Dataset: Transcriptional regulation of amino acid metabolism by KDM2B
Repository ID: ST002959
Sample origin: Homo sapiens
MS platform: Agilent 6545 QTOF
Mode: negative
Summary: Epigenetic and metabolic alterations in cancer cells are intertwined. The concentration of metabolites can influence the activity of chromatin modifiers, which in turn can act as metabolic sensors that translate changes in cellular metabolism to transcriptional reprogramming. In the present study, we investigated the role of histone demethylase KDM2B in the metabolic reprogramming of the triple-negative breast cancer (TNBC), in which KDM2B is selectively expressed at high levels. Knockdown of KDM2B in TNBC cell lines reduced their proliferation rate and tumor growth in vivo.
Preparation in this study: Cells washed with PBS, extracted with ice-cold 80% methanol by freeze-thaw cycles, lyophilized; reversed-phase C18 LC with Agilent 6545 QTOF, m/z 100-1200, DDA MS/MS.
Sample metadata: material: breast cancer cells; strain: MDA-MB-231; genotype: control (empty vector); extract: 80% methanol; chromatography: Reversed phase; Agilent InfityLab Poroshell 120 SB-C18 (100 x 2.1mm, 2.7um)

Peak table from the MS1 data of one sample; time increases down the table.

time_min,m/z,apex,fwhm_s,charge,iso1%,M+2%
0.08,233.1541,5.7e4,10,1,19,-
0.23,207.8361,8.8e4,33,-,-,-
0.59,188.0240,4.4e4,52,-,-,-
0.64,207.9306,7.7e4,7,-,-,-
0.65,190.9278,1.4e5,54,-,-,-
0.71,219.0310,5.2e4,46,-,-,-
0.72,151.0600,4.4e4,39,-,-,-
0.73,207.8361,8.8e4,13,-,-,-
0.79,135.0287,2.2e5,50,-,-,-
0.93,409.2667,6.7e4,6,1,18,-
0.94,644.2755,2.7e5,7,1,26,7
0.94,178.9769,2.4e5,4,-,-,-
0.94,352.2094,1.6e5,7,1,16,-
0.94,626.2652,1.5e5,7,1,27,7
0.94,206.9720,1.4e5,3,-,-,-
0.94,174.0445,8.2e4,46,-,-,-
0.94,342.1796,5.8e4,4,1,14,30
0.94,634.2459,5.8e4,6,1,23,35
0.94,222.9838,4.9e4,4,-,-,-
0.96,164.9262,3.6e5,5,-,-,-
0.96,140.9169,1.0e5,4,1,13,-
0.97,138.9197,1.3e5,5,-,-,-
0.97,259.0477,4.7e4,5,-,-,-
0.97,191.9453,3.6e4,5,-,-,-
0.98,278.9072,2.6e5,4,1,10,48
0.98,166.9232,1.2e5,5,-,-,-
0.98,249.0103,1.2e5,3,1,13,21
0.98,152.9430,5.8e4,3,-,-,-
0.98,694.2384,3.9e4,4,1,47,18
0.99,168.8352,3.7e5,4,-,-,-
0.99,304.9151,2.4e5,4,-,-,-
0.99,120.9534,1.9e5,3,1,13,44
0.99,146.9601,1.9e5,5,-,-,-
0.99,190.9860,1.7e5,3,-,-,-
0.99,234.9770,1.6e5,5,-,-,-
0.99,376.9101,1.5e5,3,-,-,-
0.99,154.9317,1.2e5,4,-,-,-
0.99,378.9079,1.2e5,3,1,31,22
0.99,318.9464,1.0e5,4,1,21,-
0.99,186.9725,8.1e4,5,-,-,-
0.99,172.9930,7.7e4,3,-,-,-
0.99,377.9119,7.7e4,3,-,-,-
0.99,322.9411,7.3e4,3,1,35,33
0.99,252.9016,7.2e4,3,-,-,-
0.99,156.9285,6.5e4,3,-,-,-
0.99,254.8980,6.3e4,3,1,27,-
0.99,219.9995,6.0e4,4,-,-,-
0.99,602.8825,5.5e4,3,-,-,-
0.99,176.8253,4.1e4,3,-,-,-
1.01,264.9272,3.8e5,4,1,21,17
1.01,500.9203,2.9e5,3,-,-,-
1.01,418.8948,2.8e5,3,1,15,16
1.01,102.9873,2.8e5,3,-,-,-
1.01,244.9636,2.3e5,3,1,28,27
1.01,263.9308,2.1e5,4,-,-,-
1.01,302.9693,2.0e5,3,1,25,-
1.01,502.9172,2.0e5,3,1,38,18
1.01,501.9213,1.7e5,4,-,-,-
1.01,312.9033,1.6e5,3,-,-,-
1.01,276.9537,1.4e5,3,-,-,-
1.01,189.9887,1.3e5,5,-,-,-
1.01,532.8752,1.3e5,3,1,30,24
1.01,392.8878,1.3e5,3,1,24,52
1.01,178.9479,1.1e5,3,-,-,-
1.01,332.9799,1.1e5,3,-,-,-
1.01,314.8999,1.0e5,3,-,-,-
1.01,473.9254,9.9e4,3,-,-,-
1.01,474.9220,9.1e4,3,1,48,-
1.01,180.8610,8.9e4,3,-,-,-
1.01,220.9965,8.7e4,4,-,-,-
1.01,390.9348,8.6e4,3,-,-,-
1.01,200.9187,8.2e4,4,-,-,-
1.01,163.0410,7.3e4,7,-,-,-
1.01,316.8979,6.1e4,3,-,-,-
1.01,210.9492,6.1e4,4,-,-,-
1.01,292.9295,6.0e4,3,1,22,-
1.01,370.9439,4.9e4,3,-,-,-
1.01,348.9578,4.8e4,3,-,-,-
1.01,488.9016,4.8e4,3,-,-,-
1.01,406.9104,4.0e4,3,-,-,-
1.01,328.8800,3.9e4,3,-,-,-
1.01,614.9025,3.8e4,2,-,-,-
1.03,560.8857,2.6e5,3,-,-,-
1.04,680.8829,3.5e5,4,1,31,-
1.04,392.9519,2.9e5,2,-,-,-
1.04,240.9937,1.5e5,3,-,-,-
1.04,129.9745,8.9e4,3,-,-,-
1.05,786.8432,3.5e5,3,1,34,-
1.05,816.8604,2.4e5,3,-,-,-
1.05,854.8277,2.3e5,3,1,50,-
1.05,376.9692,2.3e5,3,-,-,-
1.05,374.9072,2.1e5,3,-,-,-
1.05,510.8811,1.9e5,3,-,-,-
1.05,442.8940,1.8e5,3,-,-,-
1.05,444.9566,1.7e5,3,-,-,-
1.05,744.8631,9.3e4,4,-,-,-
1.06,861.3490,3.8e5,3,2,115,-
1.06,645.8876,3.8e5,3,-,-,-
1.06,657.3878,3.7e5,3,-,-,-
1.06,755.8590,3.3e5,2,1,43,-
1.06,857.8404,2.9e5,2,-,-,-
1.06,653.8777,2.9e5,3,-,-,-
1.06,611.8939,2.0e5,3,-,-,-
1.06,895.3456,2.0e5,3,-,-,-
1.06,1053.8121,1.7e5,3,-,-,-
1.06,637.8962,1.6e5,2,-,-,-
1.06,773.8698,1.4e5,2,-,-,-
1.06,121.0280,1.1e5,4,-,-,-
1.07,623.3933,3.8e5,2,-,-,-
1.07,1004.8096,2.8e5,2,-,-,-
1.07,101.0229,9.5e4,4,-,-,-
1.07,813.8497,8.7e4,3,-,-,-
1.09,128.9583,1.9e5,4,-,-,-
1.11,134.9421,3.1e5,3,-,-,-
1.11,172.9402,2.8e5,2,-,-,-
1.13,438.7231,3.8e5,6,-,-,-
1.13,409.7448,3.1e5,2,-,-,-
1.13,379.7425,2.7e5,6,-,-,-
1.13,497.6796,2.7e5,6,-,-,-
1.13,706.5757,2.2e5,2,-,-,-
1.13,535.6454,1.8e5,5,-,-,-
1.13,368.7580,1.8e5,5,-,-,-
1.13,250.8428,1.4e5,3,-,-,-
1.14,593.6043,1.1e5,5,-,-,-
1.15,563.6262,8.8e4,5,-,-,-
1.18,494.6525,2.7e5,5,-,-,-
1.18,426.7147,2.6e5,6,-,-,-
1.18,138.9196,1.9e5,3,-,-,-
1.18,688.5367,1.9e5,3,-,-,-
1.18,407.7136,1.7e5,4,-,-,-
1.18,496.6814,1.6e5,6,-,-,-
1.18,381.7386,1.6e5,3,-,-,-
1.18,669.5265,1.5e5,4,-,-,-
1.18,140.9168,1.4e5,5,-,-,-
1.18,673.5536,1.4e5,5,-,-,-
1.18,641.5463,1.3e5,3,-,-,-
1.18,351.7614,1.2e5,4,-,-,-
1.18,697.5066,1.1e5,3,-,-,-
1.19,600.5925,3.8e5,3,-,-,-
1.19,630.5783,3.8e5,3,-,-,-
1.19,808.4008,3.8e5,3,-,-,-
1.19,686.5381,3.6e5,3,-,-,-
1.19,545.6230,3.5e5,4,-,-,-
1.19,380.7409,3.1e5,5,-,-,-
1.19,680.5017,3.0e5,4,-,-,-
1.19,610.5695,3.0e5,3,-,-,-
1.19,658.5515,3.0e5,3,-,-,-
1.19,636.5212,2.9e5,3,-,-,-
1.19,804.4529,2.9e5,3,-,-,-
1.19,414.7353,2.9e5,3,-,-,-
1.19,806.4494,2.9e5,3,-,-,-
1.19,694.4807,2.7e5,3,-,-,-
1.19,369.7493,2.6e5,3,-,-,-
1.19,168.8565,2.6e5,7,-,-,-
1.19,638.6094,2.6e5,3,-,-,-
1.19,684.5425,2.3e5,3,-,-,-
1.19,611.5675,2.3e5,3,-,-,-
1.19,700.5359,2.2e5,5,-,-,-
1.19,495.6499,2.1e5,4,-,-,-
1.19,633.5592,2.0e5,3,-,-,-
1.19,118.9295,2.0e5,3,-,-,-
1.19,802.4541,1.9e5,3,-,-,-
1.19,721.4941,1.8e5,2,1,62,-
1.19,424.7188,1.8e5,3,-,-,-
1.19,834.4231,1.8e5,3,-,-,-
1.19,540.6378,1.8e5,3,-,-,-
1.19,631.5627,1.8e5,4,-,-,-
1.19,854.4287,1.7e5,2,-,-,-
1.19,696.4778,1.6e5,3,-,-,-
1.19,778.4574,1.6e5,3,-,-,-
1.19,736.4675,1.6e5,3,-,-,-
1.19,537.6425,1.5e5,4,-,-,-
1.19,639.5496,1.4e5,4,-,-,-
1.19,300.7491,1.4e5,3,-,-,-
1.19,548.6406,1.2e5,3,-,-,-
1.19,777.4570,1.1e5,3,-,-,-
1.20,552.6118,3.8e5,4,-,-,-
1.20,624.5869,3.8e5,4,-,-,-
1.20,790.4304,3.6e5,3,-,-,-
1.20,523.6311,3.6e5,4,-,-,-
1.20,553.6102,3.5e5,3,-,-,-
1.20,513.6469,3.5e5,3,-,-,-
1.20,604.5835,3.4e5,3,-,-,-
1.20,551.6120,3.3e5,3,-,-,-
1.20,493.6547,3.3e5,5,-,-,-
1.20,542.6310,3.2e5,5,-,-,-
1.20,704.5317,3.2e5,5,-,-,-
1.20,524.6618,3.1e5,6,-,-,-
1.20,499.6771,3.1e5,5,-,-,-
1.20,427.7073,3.0e5,3,-,-,-
1.20,718.5056,2.9e5,3,-,-,-
1.20,492.6553,2.9e5,4,-,-,-
1.20,634.5258,2.9e5,3,-,-,-
1.20,674.5095,2.8e5,3,-,-,-
1.20,166.8596,2.7e5,6,-,-,-
1.20,583.5881,2.7e5,3,-,-,-
1.20,488.6645,2.7e5,3,-,-,-
1.20,720.5004,2.7e5,3,-,-,-
1.20,702.5350,2.7e5,5,-,-,-
1.20,589.5720,2.6e5,3,-,-,-
